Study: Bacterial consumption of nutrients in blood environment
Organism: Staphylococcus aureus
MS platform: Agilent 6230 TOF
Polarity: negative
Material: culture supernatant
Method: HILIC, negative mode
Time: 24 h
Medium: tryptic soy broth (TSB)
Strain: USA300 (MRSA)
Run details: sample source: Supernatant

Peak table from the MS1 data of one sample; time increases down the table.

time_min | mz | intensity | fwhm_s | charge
11.54 | 665.342 | 8.6e3 | 4 | -
11.54 | 659.366 | 8.6e3 | 14 | -
11.54 | 215.138 | 7.8e3 | 7 | -
11.54 | 389.036 | 7.8e3 | 5 | -
11.54 | 937.523 | 7.6e3 | 6 | -
11.54 | 395.053 | 6.1e3 | 4 | -
11.54 | 288.937 | 6.0e3 | 4 | -
11.56 | 310.151 | 3.9e4 | 7 | 1
11.56 | 810.452 | 1.7e4 | 13 | 1
11.56 | 662.300 | 1.1e4 | 5 | -
11.57 | 174.955 | 4.0e4 | 8 | -
11.57 | 614.334 | 3.6e4 | 15 | -
11.57 | 367.173 | 3.0e4 | 8 | -
11.57 | 267.056 | 2.0e4 | 10 | -
11.57 | 275.055 | 1.9e4 | 8 | -
11.57 | 753.434 | 1.6e4 | 8 | 1
11.57 | 442.262 | 1.3e4 | 14 | -
11.57 | 607.325 | 9.1e3 | 4 | -
11.57 | 357.142 | 8.1e3 | 13 | -
11.57 | 216.059 | 6.5e3 | 4 | -
11.57 | 593.349 | 5.8e3 | 4 | -
11.59 | 313.184 | 4.4e4 | 8 | 1
11.59 | 322.068 | 4.3e4 | 15 | -
11.59 | 497.172 | 4.1e4 | 9 | -
11.59 | 523.265 | 3.9e4 | 9 | 1
11.59 | 230.075 | 3.1e4 | 8 | -
11.59 | 203.056 | 2.9e4 | 8 | -
11.59 | 372.223 | 2.9e4 | 14 | -
11.59 | 299.168 | 2.1e4 | 7 | -
11.59 | 355.232 | 2.0e4 | 7 | -
11.59 | 177.086 | 1.8e4 | 15 | -
11.59 | 661.286 | 1.8e4 | 6 | -
11.59 | 416.248 | 1.8e4 | 14 | -
11.59 | 658.360 | 1.8e4 | 12 | -
11.59 | 343.043 | 1.5e4 | 7 | -
11.59 | 615.323 | 1.5e4 | 6 | -
11.59 | 167.058 | 1.3e4 | 9 | -
11.59 | 242.943 | 1.3e4 | 8 | -
11.59 | 628.350 | 1.3e4 | 12 | 1
11.59 | 616.326 | 1.1e4 | 6 | -
11.59 | 456.278 | 1.1e4 | 9 | -
11.59 | 129.975 | 1.1e4 | 16 | -
11.59 | 605.253 | 1.0e4 | 4 | -
11.59 | 205.054 | 9.9e3 | 8 | -
11.59 | 647.311 | 9.7e3 | 17 | -
11.59 | 601.285 | 8.4e3 | 8 | -
11.59 | 471.214 | 7.9e3 | 8 | -
11.59 | 529.305 | 7.8e3 | 10 | -
11.59 | 499.171 | 7.8e3 | 8 | -
11.59 | 715.377 | 7.6e3 | 12 | -
11.59 | 672.346 | 7.4e3 | 4 | -
11.59 | 725.387 | 7.2e3 | 7 | -
11.59 | 323.075 | 6.7e3 | 16 | -
11.59 | 583.308 | 6.7e3 | 7 | -
11.59 | 189.039 | 6.5e3 | 6 | -
11.59 | 121.943 | 6.4e3 | 9 | -
11.59 | 398.189 | 6.4e3 | 4 | -
11.59 | 648.333 | 6.4e3 | 20 | -
11.59 | 754.336 | 5.3e3 | 5 | -
11.61 | 421.223 | 3.4e4 | 8 | -
11.61 | 213.084 | 2.3e4 | 15 | -
11.61 | 119.946 | 1.8e4 | 9 | -
11.61 | 201.122 | 1.4e4 | 12 | -
11.61 | 120.037 | 1.2e4 | 19 | -
11.61 | 636.405 | 9.4e3 | 19 | -
11.61 | 497.304 | 7.1e3 | 14 | -
11.61 | 511.130 | 6.8e3 | 5 | -
11.61 | 565.240 | 5.8e3 | 5 | -
11.61 | 230.144 | 5.7e3 | 4 | -
11.62 | 832.423 | 3.0e4 | 8 | 1
11.62 | 415.182 | 1.9e4 | 12 | -
11.62 | 477.254 | 1.6e4 | 13 | -
11.62 | 374.070 | 1.2e4 | 26 | -
11.62 | 492.256 | 1.0e4 | 16 | -
11.62 | 443.128 | 1.0e4 | 17 | -
11.62 | 475.237 | 9.7e3 | 15 | -
11.62 | 319.064 | 9.4e3 | 13 | -
11.62 | 566.290 | 8.5e3 | 17 | -
11.62 | 514.273 | 7.8e3 | 7 | -
11.62 | 218.961 | 7.5e3 | 16 | -
11.62 | 90.153 | 6.3e3 | 15 | -
11.62 | 694.324 | 5.6e3 | 10 | -
11.64 | 337.163 | 4.0e4 | 12 | 1
11.64 | 507.266 | 2.7e4 | 7 | -
11.64 | 517.282 | 2.4e4 | 11 | -
11.64 | 402.233 | 2.3e4 | 12 | 1
11.64 | 386.239 | 2.1e4 | 9 | -
11.64 | 683.404 | 1.7e4 | 10 | -
11.64 | 586.353 | 1.6e4 | 10 | -
11.64 | 522.273 | 1.5e4 | 12 | -
11.64 | 474.240 | 1.2e4 | 18 | -
11.64 | 460.227 | 1.1e4 | 6 | -
11.64 | 192.035 | 1.1e4 | 14 | -
11.64 | 618.329 | 1.1e4 | 11 | -
11.64 | 245.023 | 1.1e4 | 15 | -
11.64 | 329.115 | 9.6e3 | 12 | -
11.64 | 539.276 | 9.5e3 | 11 | -
11.64 | 296.133 | 9.4e3 | 6 | -
11.64 | 496.248 | 9.4e3 | 9 | -
11.64 | 612.347 | 9.1e3 | 4 | -
